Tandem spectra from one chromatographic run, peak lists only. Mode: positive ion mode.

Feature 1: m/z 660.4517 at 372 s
241.168 100, 624.433 83, 255.167 80, 471.343 73, 175.146 72, 623.422 68, 553.392 67, 237.176 64, 542.653 61, 608.396 60, 641.438 60, 229.155 59, 189.113 58, 339.088 58, 397.262 57, 435.367 55, 629.384 55, 644.415 55, 563.395 53, 241.136 52, 321.217 52, 388.287 52, 429.275 52, 460.235 52, 227.139 51, 562.395 51, 639.077 51, 640.404 51

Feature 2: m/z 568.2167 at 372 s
149.059 100, 193.085 67, 341.100 46, 342.107 10, 565.356 10, 360.123 9, 103.039 9, 105.031 8, 543.269 8, 194.089 8, 132.987 7, 153.089 7, 559.748 7, 148.938 7, 534.120 7, 266.039 7, 566.305 7, 110.929 7, 205.125 7, 549.291 6, 385.109 6, 329.023 6, 106.041 6, 135.038 6, 150.065 6, 163.060 6, 267.900 6, 490.286 6

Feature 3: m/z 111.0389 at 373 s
109.036 100, 88.025 97, 99.019 85, 100.078 32

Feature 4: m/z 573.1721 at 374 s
573.171 100, 378.231 18, 221.172 18, 199.136 16, 394.280 16, 381.097 15, 383.188 15, 109.105 14, 347.715 14, 174.098 14, 369.265 14, 457.272 14, 173.139 13, 313.222 13, 371.250 13, 339.188 12, 540.502 12, 89.062 12, 247.146 12, 186.148 11, 363.243 11, 393.239 11, 505.174 11, 221.145 11, 238.949 11, 396.838 11, 433.271 11, 326.224 10

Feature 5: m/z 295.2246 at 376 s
93.076 100, 125.036 89, 259.216 77, 161.097 70, 121.099 67, 124.086 63, 179.146 59, 279.243 59, 221.133 51, 231.168 47, 249.179 46, 107.046 42, 259.952 38, 282.963 35, 195.145 27, 277.218 20

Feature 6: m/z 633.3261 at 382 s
633.323 100, 513.376 23, 127.112 21, 421.028 21, 601.176 19, 83.049 18, 133.091 18, 629.074 18, 276.156 17, 491.233 17, 183.109 16, 355.225 16, 581.353 16, 597.375 16, 177.113 15, 361.286 15, 365.124 15, 239.152 15, 259.152 15, 339.151 15, 113.058 14, 510.878 14, 514.389 14, 587.365 14, 458.301 13, 579.289 13, 177.138 13, 325.750 13

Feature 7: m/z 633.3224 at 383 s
633.323 100, 513.379 17, 405.350 17, 630.277 16, 189.099 15, 627.396 14, 157.089 14, 513.316 13, 457.267 13, 331.169 13, 333.209 13, 589.230 13, 354.663 12, 400.283 12, 597.292 12, 243.178 12, 528.310 12, 574.266 12, 553.436 12, 149.101 12, 364.710 12, 117.088 11, 513.240 11, 631.344 11, 370.233 11, 529.402 11, 550.139 11, 626.062 11

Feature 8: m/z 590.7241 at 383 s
177.111 100, 542.687 100, 590.718 98, 291.229 95, 543.654 94, 207.784 82, 327.199 80, 300.195 79, 462.823 79, 102.069 78, 267.178 78, 456.235 78, 584.716 77, 85.104 72, 175.095 72, 131.066 70, 335.266 70, 588.483 70, 155.098 69, 429.332 67, 199.978 66, 407.192 66, 374.765 65, 544.317 65, 251.081 63, 93.070 62, 308.724 62, 361.740 61

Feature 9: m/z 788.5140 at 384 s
788.516 100, 177.111 62, 235.139 59, 89.062 51, 692.384 50, 134.085 48, 287.195 48, 227.198 47, 779.997 46, 781.007 46, 131.069 45, 375.240 45, 149.094 45, 379.279 45, 524.374 44, 175.106 43, 331.115 43, 784.426 43, 114.066 42, 775.327 42, 301.136 42, 513.127 42, 210.126 41, 451.221 41, 291.239 40, 391.352 40, 601.449 40, 407.221 39

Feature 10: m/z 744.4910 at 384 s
744.485 100, 735.970 54, 742.500 48, 177.112 46, 133.087 38, 291.230 37, 736.481 35, 375.267 34, 604.294 32, 305.231 30, 199.120 30, 155.098 30, 712.086 29, 719.463 29, 245.144 28, 476.176 27, 665.215 27, 736.983 25, 173.077 25, 248.207 25, 273.219 25, 520.335 25, 111.116 24, 308.211 24, 517.070 24, 687.273 24, 157.087 24, 217.102 24

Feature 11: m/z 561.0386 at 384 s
465.379 100, 483.398 52, 482.399 47, 551.357 39, 127.154 39, 259.104 38, 273.230 38, 383.749 38, 373.248 37, 195.097 36, 239.164 34, 102.073 33, 510.402 33, 381.198 32, 558.296 32, 557.352 32, 476.840 31, 508.325 31, 149.104 30, 283.174 30, 468.744 30, 97.103 30, 111.084 29, 275.129 29, 517.116 29, 166.098 29, 206.879 29, 248.208 29

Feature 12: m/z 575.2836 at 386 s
575.284 100, 455.328 13, 369.224 11, 289.085 10, 454.275 9, 570.694 9, 243.156 9, 133.109 9, 147.074 9, 405.206 8, 495.352 8, 109.096 8, 332.270 8, 190.131 8, 473.304 8, 123.083 8, 308.672 7, 407.277 7, 413.212 7, 443.301 7, 451.289 7, 232.837 7, 570.172 7, 573.014 7, 211.133 7, 435.164 7, 441.265 7, 497.430 7

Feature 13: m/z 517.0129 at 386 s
133.087 100, 125.098 59, 227.129 56, 89.062 51, 421.352 47, 177.116 47, 221.137 38, 481.365 35, 215.182 34, 135.121 33, 397.242 33, 128.151 32, 219.122 32, 311.697 32, 187.142 31, 292.152 31, 209.119 30, 158.999 30, 337.282 29, 510.348 29, 355.228 29, 515.333 29, 343.251 28, 287.179 28, 468.735 28, 165.092 27, 217.128 27, 245.133 27

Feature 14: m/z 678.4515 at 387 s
678.450 100, 133.086 28, 557.396 18, 670.944 17, 451.234 13, 425.945 13, 333.717 12, 105.063 11, 514.235 11, 191.040 11, 199.133 11, 583.290 11, 102.068 10, 345.202 10, 393.238 10, 111.074 10, 144.104 10, 219.142 10, 255.164 10, 674.372 10, 178.132 10, 252.178 10, 85.101 10, 165.095 10, 361.740 10, 640.434 10, 299.207 9, 117.094 9

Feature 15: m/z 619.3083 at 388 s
619.310 100, 617.366 14, 243.153 13, 291.226 13, 499.357 13, 239.081 12, 574.151 12, 189.113 9, 584.307 9, 615.887 9, 389.196 8, 177.111 8, 245.932 8, 309.129 8, 515.348 8, 505.223 8, 539.353 8, 89.056 8, 121.062 8, 167.031 8, 135.077 8, 221.142 8, 287.142 7, 199.127 7, 516.362 7, 293.210 7, 290.933 7, 521.401 7

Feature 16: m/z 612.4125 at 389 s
227.201 100, 531.386 44, 604.909 37, 597.420 25, 540.820 20, 435.326 19, 85.107 18, 127.150 17, 168.107 16, 177.113 16, 225.187 16, 603.936 16, 532.390 15, 431.142 15, 330.732 15, 603.895 14, 295.707 14, 261.069 13, 594.875 13, 133.089 13, 149.096 13, 165.176 13, 374.782 13, 247.209 13, 533.458 13, 164.916 13, 289.224 13, 605.898 13

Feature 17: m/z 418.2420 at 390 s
215.018 100, 271.082 74, 188.024 59, 159.032 56, 187.022 49, 169.014 42, 225.076 40, 141.019 35, 102.071 32, 299.145 31, 150.032 28, 97.100 27, 201.149 25, 233.033 25, 356.725 25, 265.077 24, 197.007 23, 243.091 23, 346.156 23, 401.213 23, 385.284 23, 402.226 23, 378.931 22, 272.091 20, 279.024 20, 399.372 20, 171.136 19, 216.022 19

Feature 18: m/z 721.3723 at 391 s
721.374 100, 247.205 28, 177.110 27, 173.095 23, 206.125 22, 134.085 22, 283.240 21, 248.210 21, 210.100 21, 223.071 21, 614.294 20, 99.041 20, 232.112 20, 709.891 20, 251.134 19, 512.222 18, 644.414 18, 337.227 18, 133.086 17, 135.100 17, 458.003 17, 602.443 17, 273.158 17, 446.248 17, 619.454 17, 189.056 17, 189.135 17, 291.137 16

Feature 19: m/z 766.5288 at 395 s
766.532 100, 291.227 57, 133.086 44, 624.427 37, 165.090 31, 117.086 29, 293.939 29, 291.247 29, 147.115 28, 750.534 27, 333.136 27, 274.231 25, 134.092 25, 247.207 24, 327.018 23, 453.111 23, 398.237 23, 250.005 22, 292.242 22, 313.127 22, 764.522 22, 175.144 21, 393.318 21, 640.057 20, 239.121 20, 293.226 20, 127.145 20, 333.242 20

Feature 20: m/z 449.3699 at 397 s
449.376 100, 324.323 43, 431.236 33, 285.262 32, 391.362 31, 147.122 30, 177.114 29, 232.128 29, 90.980 28, 143.073 27, 346.313 27, 349.226 27, 144.081 26, 406.107 26, 443.803 26, 446.089 26, 344.269 25, 348.728 25, 357.980 24, 89.060 23, 255.144 23, 161.104 23, 403.323 22, 83.083 21, 412.760 21, 302.272 20, 239.146 19, 259.200 19

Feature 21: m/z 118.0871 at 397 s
118.087 100, 118.058 15

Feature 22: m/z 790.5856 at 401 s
790.585 100, 711.396 29, 775.648 26, 177.019 25, 158.105 25, 177.118 24, 112.906 24, 226.160 21, 717.310 21, 356.229 21, 629.289 21, 752.515 20, 295.218 20, 295.109 20, 363.728 20, 397.226 20, 183.114 19, 745.469 19, 153.096 19, 337.103 19, 221.135 18, 284.181 18, 652.403 18, 340.997 17, 245.134 17, 489.169 17, 678.379 17, 587.340 17

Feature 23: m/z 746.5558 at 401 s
746.559 100, 483.363 40, 729.531 28, 553.249 23, 383.184 23, 312.304 22, 454.296 22, 310.158 21, 674.300 20, 204.095 20, 365.242 20, 511.121 20, 221.133 19, 730.559 19, 89.062 19, 135.100 19, 183.208 19, 429.262 19, 426.314 18, 133.081 18, 711.455 18, 743.547 18, 234.155 18, 125.094 17, 439.312 17, 155.117 16, 372.239 16, 139.111 16

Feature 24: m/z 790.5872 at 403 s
790.587 100, 133.085 31, 385.179 22, 89.061 17, 177.106 17, 221.142 16, 271.256 16, 523.246 16, 383.274 15, 421.199 15, 301.126 15, 134.088 15, 99.116 14, 281.243 14, 425.277 14, 331.165 13, 175.099 13, 227.118 13, 421.273 13, 788.579 13, 449.370 12, 735.441 12, 100.118 11, 381.144 11, 419.235 11, 478.317 11, 125.136 11, 161.111 11

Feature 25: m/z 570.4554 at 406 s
570.455 100, 133.088 19, 221.158 17, 532.297 14, 216.139 13, 554.436 12, 173.145 11, 118.093 11, 188.100 11, 289.122 11, 552.347 11, 309.203 11, 177.109 11, 243.150 11, 162.115 10, 179.147 10, 505.782 10, 301.174 10, 551.506 10, 508.961 10, 568.408 10, 109.063 9, 317.210 9, 283.180 9, 177.159 9, 488.354 9, 533.348 9, 257.187 8

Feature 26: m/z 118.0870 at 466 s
118.087 100

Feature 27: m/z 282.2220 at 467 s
282.219 100, 211.140 12, 150.025 10, 245.888 8, 210.131 8, 134.092 7, 240.929 7, 151.081 7, 179.179 7, 263.087 3, 103.039 3

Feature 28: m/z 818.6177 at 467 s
818.614 100, 705.730 45, 802.621 44, 641.512 42, 395.019 40, 635.394 38, 95.048 38, 363.246 38, 249.166 37, 351.223 34, 801.782 34, 355.199 33, 428.357 32, 488.303 32, 638.841 32, 303.165 30, 491.330 30, 519.320 30, 590.679 30, 797.582 30, 265.158 29, 260.177 28, 451.171 28, 670.352 28, 699.370 28, 211.147 28, 255.173 28, 330.240 28

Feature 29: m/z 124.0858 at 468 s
124.089 100, 90.023 58, 93.454 5

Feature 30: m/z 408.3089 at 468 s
222.178 100, 250.180 89, 236.166 80, 221.176 74, 362.303 66, 266.173 59, 94.029 49, 221.207 43, 195.131 41, 363.308 41, 81.016 39, 136.072 39, 206.162 38, 178.113 37, 122.057 36, 334.305 36, 366.120 36, 364.300 35, 164.105 33, 216.929 33, 251.188 33, 318.955 33, 237.171 31, 279.881 31, 133.081 29, 337.158 29, 391.321 29, 406.294 27

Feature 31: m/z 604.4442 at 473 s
604.443 100, 89.061 27, 364.240 17, 243.153 15, 493.258 15, 592.916 15, 249.176 14, 262.127 14, 481.828 14, 155.108 14, 602.054 14, 211.124 14, 275.169 14, 531.422 14, 602.404 13, 175.149 13, 307.191 13, 272.081 13, 595.901 13, 113.060 12, 364.877 12, 217.108 12, 431.993 12, 133.087 12, 596.909 12, 283.017 12, 313.321 12, 320.177 11

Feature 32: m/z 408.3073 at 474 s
250.174 100, 266.170 45, 107.073 37, 164.109 37, 283.268 36, 163.055 34, 134.097 32, 389.334 30, 251.178 29, 151.096 29, 156.982 29, 220.165 29, 362.319 29, 178.129 28, 236.165 27, 364.312 26, 94.025 26, 123.085 26, 258.087 25, 354.809 25, 272.859 24, 222.181 22, 171.123 21, 264.152 21, 363.307 21, 221.177 20, 248.172 20, 206.145 19

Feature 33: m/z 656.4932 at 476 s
656.490 100, 653.028 55, 654.484 44, 492.358 38, 161.084 35, 612.208 35, 161.122 34, 306.862 34, 146.090 33, 165.085 32, 307.151 31, 139.113 31, 189.089 30, 233.177 30, 270.137 30, 339.802 30, 456.231 30, 133.086 29, 234.024 29, 295.191 29, 269.256 25, 295.263 25, 403.926 25, 451.369 25, 266.922 25, 311.288 24, 547.522 24, 617.211 24

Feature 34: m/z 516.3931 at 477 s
516.393 100, 507.845 62, 89.062 52, 178.105 47, 395.216 43, 210.120 42, 481.448 42, 153.091 40, 232.212 40, 397.135 38, 167.070 36, 225.127 36, 311.203 36, 179.107 36, 209.078 36, 456.277 35, 243.224 34, 252.156 34, 462.370 33, 432.969 32, 473.767 32, 80.948 30, 435.347 30, 481.355 30, 169.085 28, 384.239 28, 150.183 28, 227.124 26

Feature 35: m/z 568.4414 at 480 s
568.439 100, 566.422 34, 125.098 31, 449.004 29, 97.066 26, 265.255 26, 521.361 26, 553.453 26, 101.061 25, 438.343 25, 235.151 25, 413.387 24, 565.443 24, 459.464 24, 177.115 23, 393.953 23, 286.149 23, 225.145 22, 284.856 22, 371.235 22, 183.109 22, 547.508 21, 551.427 21, 89.060 20, 273.158 20, 273.704 20, 257.191 19, 465.132 19

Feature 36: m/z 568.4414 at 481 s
456.800 100, 486.399 96, 279.001 94, 275.202 92, 134.088 86, 117.097 85, 133.090 79, 566.424 79, 180.974 76, 523.405 76, 103.073 75, 165.131 72, 208.148 70, 184.951 69, 335.186 68, 244.898 66, 161.137 65, 550.415 65, 196.215 62, 283.258 62, 551.449 62, 554.381 62, 227.088 61, 552.445 61, 554.470 61, 566.821 59, 265.155 58, 89.062 52

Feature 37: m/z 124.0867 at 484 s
124.086 100, 112.906 27

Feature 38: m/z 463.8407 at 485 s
117.093 100, 185.134 98, 81.032 89, 115.112 85, 173.154 82, 234.186 55, 297.278 55, 82.987 53, 446.362 52, 109.142 50, 411.304 48, 231.190 45, 369.265 44, 221.145 43, 243.203 43, 233.174 42, 243.172 42, 244.168 42, 163.065 41, 214.154 41, 303.224 41, 270.216 40, 272.708 40, 415.240 40, 421.353 40, 183.209 39, 116.112 38, 212.177 38

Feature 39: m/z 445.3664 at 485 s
445.372 100, 409.387 56, 364.236 53, 427.363 53, 191.106 50, 117.092 46, 422.237 43, 187.153 42, 389.746 42, 175.157 41, 211.148 41, 75.043 40, 382.351 39, 267.032 38, 400.430 38, 407.342 37, 99.118 36, 175.132 36, 184.892 36, 423.152 36, 428.361 36, 297.278 35, 189.138 34, 230.043 34, 297.210 34, 315.150 34, 175.110 34, 399.365 34

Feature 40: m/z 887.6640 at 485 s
173.156 100, 115.111 50, 231.197 49, 277.714 42, 174.156 40, 865.359 38, 887.664 31, 115.071 31, 209.217 30, 342.972 30, 481.374 30, 116.114 29, 451.353 29, 483.348 29, 405.314 28, 484.371 28, 266.896 28, 291.214 27, 471.365 27, 843.982 27, 184.894 26, 289.240 26, 829.287 25, 145.125 25, 223.059 25, 135.105 24, 176.132 24, 469.920 23

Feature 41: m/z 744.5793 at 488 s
115.111 100, 115.079 65, 594.328 63, 140.972 62, 243.165 60, 744.587 55, 101.091 54, 205.093 53, 173.152 52, 231.168 52, 298.743 52, 117.091 50, 347.082 50, 698.061 50, 135.100 49, 675.490 49, 164.988 48, 368.284 48, 174.158 47, 222.774 47, 241.210 47, 299.146 46, 695.443 45, 126.134 45, 216.108 44, 249.201 44, 614.049 44, 727.435 44

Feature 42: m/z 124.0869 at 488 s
124.086 100, 123.091 31

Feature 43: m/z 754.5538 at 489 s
173.155 100, 752.570 91, 754.554 88, 752.075 86, 115.112 57, 751.569 57, 743.056 53, 243.176 46, 117.092 42, 174.163 41, 133.086 40, 300.236 38, 519.419 36, 263.168 35, 231.195 34, 487.328 32, 328.278 31, 394.817 31, 301.223 30, 688.107 30, 290.246 29, 500.383 29, 113.062 28, 448.304 28, 746.064 28, 255.157 28, 310.221 27, 406.331 27

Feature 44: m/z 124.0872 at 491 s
124.088 100, 123.974 59, 123.096 54, 124.040 23, 124.153 10

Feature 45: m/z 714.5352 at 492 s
714.542 100, 525.190 43, 117.056 38, 183.106 37, 670.085 34, 463.384 33, 358.131 32, 117.089 31, 496.832 30, 182.891 29, 637.124 29, 352.865 28, 619.485 28, 314.765 27, 435.360 27, 712.448 26, 293.939 24, 103.077 24, 373.214 23, 617.435 23, 712.501 23, 267.185 23, 407.860 22, 712.676 22, 711.530 22, 262.143 21, 240.852 21, 545.422 21

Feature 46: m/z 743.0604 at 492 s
233.173 100, 173.157 69, 185.126 67, 614.739 59, 117.091 50, 467.424 50, 127.143 49, 249.198 49, 183.214 48, 214.151 46, 261.021 46, 298.744 46, 267.065 45, 659.956 45, 243.181 44, 247.165 42, 740.548 42, 269.719 41, 538.406 41, 619.154 41, 217.090 40, 133.079 39, 727.511 39, 191.155 38, 549.366 38, 687.420 38, 381.801 37, 443.846 37

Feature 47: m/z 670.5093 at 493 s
670.516 100, 133.093 58, 117.094 49, 248.075 47, 175.133 46, 296.809 46, 447.289 45, 130.097 43, 309.189 43, 279.187 41, 215.173 40, 668.458 40, 625.481 39, 172.019 37, 204.178 37, 241.108 37, 246.253 37, 548.364 37, 299.300 37, 285.185 36, 255.237 35, 297.217 35, 628.024 35, 140.067 34, 483.374 34, 667.504 34, 161.079 34, 363.247 34

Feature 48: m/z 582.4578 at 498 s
582.455 100, 153.091 35, 299.307 29, 132.115 27, 315.291 27, 547.349 26, 99.114 25, 115.073 25, 200.958 25, 158.964 24, 109.103 23, 143.033 22, 558.620 22, 177.106 22, 564.499 22, 565.471 22, 111.113 21, 144.900 21, 311.244 21, 580.548 21, 565.419 21, 566.471 20, 175.067 20, 107.063 20, 89.058 19, 294.201 19, 83.085 18, 445.241 18

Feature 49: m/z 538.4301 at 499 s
538.432 100, 493.406 53, 299.294 51, 279.822 47, 205.071 43, 265.140 43, 217.052 42, 502.270 42, 149.060 38, 137.055 37, 249.141 35, 463.718 34, 535.709 33, 349.270 32, 525.144 32, 125.132 31, 206.894 31, 255.275 31, 133.078 30, 450.386 29, 451.277 29, 221.136 26, 310.309 25, 89.062 24, 182.897 24, 133.100 24, 199.086 24, 361.200 23

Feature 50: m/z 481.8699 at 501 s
173.153 100, 233.176 81, 115.112 71, 117.092 65, 177.154 63, 182.926 52, 202.101 51, 473.252 51, 232.187 48, 168.038 43, 431.960 41, 175.137 41, 185.141 40, 289.244 39, 291.220 39, 118.093 39, 465.367 39, 479.400 39, 337.274 38, 214.156 37, 257.245 37, 81.032 36, 292.213 35, 242.858 34, 441.311 33, 448.380 33, 184.893 32, 435.359 32

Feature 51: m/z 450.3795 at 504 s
405.358 100, 149.061 89, 252.883 52, 195.123 51, 448.207 50, 114.103 46, 133.088 46, 402.314 46, 185.950 45, 448.363 45, 306.114 43, 267.238 42, 425.359 42, 433.349 42, 195.209 41, 168.038 40, 238.172 39, 450.375 38, 82.991 37, 141.161 34, 269.236 29, 381.323 28, 406.351 24, 407.330 23, 327.892 22, 396.256 21, 434.344 21, 448.864 20

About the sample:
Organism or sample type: Homo sapiens
MS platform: maXis
Study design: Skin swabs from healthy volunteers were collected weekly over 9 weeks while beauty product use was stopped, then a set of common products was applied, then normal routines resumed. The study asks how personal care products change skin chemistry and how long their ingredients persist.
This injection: material: skin swab, Face; clinical group: healthy; time: week 5.5; treatment: common beauty products applied; method: C18 positive ESI, maXis Q-TOF
Study: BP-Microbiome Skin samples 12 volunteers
